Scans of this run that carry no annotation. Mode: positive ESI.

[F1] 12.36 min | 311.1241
142.938	77
174.819	7
294.284	12
311.125	100

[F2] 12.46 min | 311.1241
125.056	6
142.937	54
153.105	6
153.180	7
161.095	11
220.062	12
290.801	12
309.117	11
311.123	100

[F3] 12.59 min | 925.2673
148.024	18
148.030	22
148.037	39
148.043	19
167.054	18
223.062	17
225.041	22
285.007	49
299.058	68
300.060	23
355.067	100
356.067	74
359.024	80
360.025	34
371.098	63
372.099	24
429.086	40
430.086	52

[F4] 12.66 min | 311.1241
123.872	14
142.937	98
142.995	15
212.146	15
216.195	29
221.756	28
230.080	25
231.965	28
236.080	29
243.199	25
252.898	29
276.921	30
311.123	100

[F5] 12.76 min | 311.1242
120.119	13
120.865	15
124.886	18
129.985	17
137.945	15
142.937	58
267.185	30
284.254	27
311.123	100

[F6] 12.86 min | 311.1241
142.937	53
153.201	21
157.007	31
184.929	21
202.919	22
203.872	43
270.277	48
278.885	42
286.357	41
311.124	100

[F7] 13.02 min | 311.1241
142.937	29
148.022	38
148.028	56
148.034	100
148.040	58
148.046	51
148.052	35
148.057	17
150.117	14
163.041	22
230.876	14
239.151	22
251.005	24
270.275	21
284.049	23
300.079	24
309.384	24
311.122	37

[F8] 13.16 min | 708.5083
383.137	8
439.200	31
495.262	100
551.324	68
607.386	66
663.449	83
667.571	3
708.503	9

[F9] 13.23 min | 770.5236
148.022	4
148.028	5
148.033	9
148.040	5
148.046	4
148.052	3
383.137	7
439.199	33
495.262	100
551.324	62
551.373	3
607.386	62
663.449	83
685.431	21

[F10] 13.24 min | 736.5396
148.021	12
148.027	15
148.033	26
148.040	18
148.046	15
148.052	12
148.063	8
302.181	9
434.266	7
439.199	29
469.056	7
495.262	95
551.324	61
581.863	7
607.386	76
663.448	100
689.280	8
736.542	19

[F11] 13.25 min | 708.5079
383.137	7
439.199	31
495.262	100
551.324	67
607.386	63
663.449	86
708.505	7

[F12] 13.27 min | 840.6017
136.111	4
148.029	3
148.036	7
148.042	4
148.048	3
178.157	100
383.138	5
439.199	17
495.262	52
551.324	37
607.387	35
663.448	42

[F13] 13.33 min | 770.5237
198.150	8
271.815	8
309.293	8
343.128	8
392.421	9
399.848	9
414.101	9
439.200	30
460.297	10
495.261	100
496.998	8
551.324	68
564.538	9
607.387	58
641.600	8
663.449	75
685.426	12
742.062	8

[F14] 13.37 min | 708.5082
383.138	6
439.200	32
495.262	100
551.324	69
607.386	65
663.449	96
667.574	4
708.498	12

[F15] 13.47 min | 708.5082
383.138	4
439.200	29
495.262	100
551.324	67
607.386	58
663.448	98
667.574	10

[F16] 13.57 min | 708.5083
290.038	3
307.173	3
383.114	3
383.139	4
422.076	3
439.199	30
452.389	3
453.452	3
471.670	4
495.262	95
501.096	4
533.508	3
551.324	73
553.169	3
607.386	76
618.680	3
663.449	100
667.570	21

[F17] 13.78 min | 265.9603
129.986	100
148.018	4
148.024	6
148.030	7
148.036	14
148.042	7
148.048	5
148.053	4
233.901	3

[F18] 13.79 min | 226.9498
152.025	4
158.963	100
162.028	4
168.028	7
182.055	8
183.854	8
185.105	9
205.194	8
206.952	8
209.761	7
219.867	7

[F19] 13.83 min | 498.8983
158.962	47
226.949	100
294.936	4
362.922	7

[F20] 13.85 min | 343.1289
125.985	14
148.032	14
148.039	18
232.926	17
237.872	28
240.230	14
253.072	29
255.883	100
260.888	36
268.895	14
276.089	21
278.899	65
279.051	23
297.062	21
301.914	52
302.067	28
319.905	19
320.077	13

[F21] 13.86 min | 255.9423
125.985	10
132.901	34
158.926	83
176.937	49
186.921	9
194.947	10
199.952	100
204.931	26
214.916	10
217.963	25
222.942	14
227.926	10
227.947	50
232.926	35
240.979	37
245.957	24
250.936	35
255.942	82

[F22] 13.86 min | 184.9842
120.964	16
125.971	5
125.985	5
139.987	88
140.994	100
143.958	6
143.980	28
143.995	4
161.968	16
182.021	4
184.984	15

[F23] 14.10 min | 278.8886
149.022	100
169.932	5
170.931	5
213.921	8
214.921	9
219.055	4
227.877	4
232.931	3
236.936	4
237.906	13
237.936	5
255.873	6
260.922	5

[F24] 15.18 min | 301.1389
148.019	13
148.025	14
148.030	13
148.036	37
148.042	16
148.047	17
148.053	14
156.993	11
157.099	9
213.125	10
236.875	9
241.084	9
254.886	17
262.931	10
266.215	9
287.219	14
291.134	9
301.139	100

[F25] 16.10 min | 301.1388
121.099	5
122.151	4
135.115	13
171.115	12
213.126	10
236.918	15
241.156	10
251.198	8
255.135	10
301.139	100

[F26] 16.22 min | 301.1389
172.053	5
184.026	8
187.146	8
227.742	8
236.919	9
241.122	8
283.130	9
301.139	100

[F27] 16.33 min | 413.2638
142.079	2
181.817	5
189.013	7
204.796	5
218.795	5
301.138	15
328.872	5
329.888	5
372.101	5
377.208	4
384.057	5
398.823	5
413.263	100

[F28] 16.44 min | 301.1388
121.100	5
155.204	5
157.099	4
168.795	8
180.222	6
187.109	8
209.983	8
215.258	5
236.875	12
236.919	8
252.799	8
255.137	9
257.044	9
262.782	8
268.188	7
283.166	10
288.279	9
301.139	100

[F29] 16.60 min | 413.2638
148.026	8
148.031	8
148.037	15
148.042	9
148.047	8
211.190	5
216.030	5
232.970	5
242.982	5
248.145	5
282.283	4
301.139	16
304.170	6
308.023	5
329.397	5
356.869	6
400.303	5
413.262	100

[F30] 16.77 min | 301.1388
121.100	5
156.043	5
163.073	5
173.131	5
173.879	5
215.034	10
227.105	9
254.884	8
255.136	12
257.044	13
265.812	10
290.302	10
301.139	100

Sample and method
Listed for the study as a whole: Synechococcus, environmental samples
Acquired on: Orbitrap Fusion
Study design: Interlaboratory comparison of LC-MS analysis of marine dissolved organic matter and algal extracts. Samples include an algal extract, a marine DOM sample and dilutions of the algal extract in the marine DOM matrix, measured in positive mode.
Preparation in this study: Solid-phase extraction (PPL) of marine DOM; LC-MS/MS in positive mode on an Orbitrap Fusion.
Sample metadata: method: positive mode MS2, Orbitrap Fusion; material: algal extract diluted in marine DOM
Study: DOM Interlab-LCMS 2021 - lab20
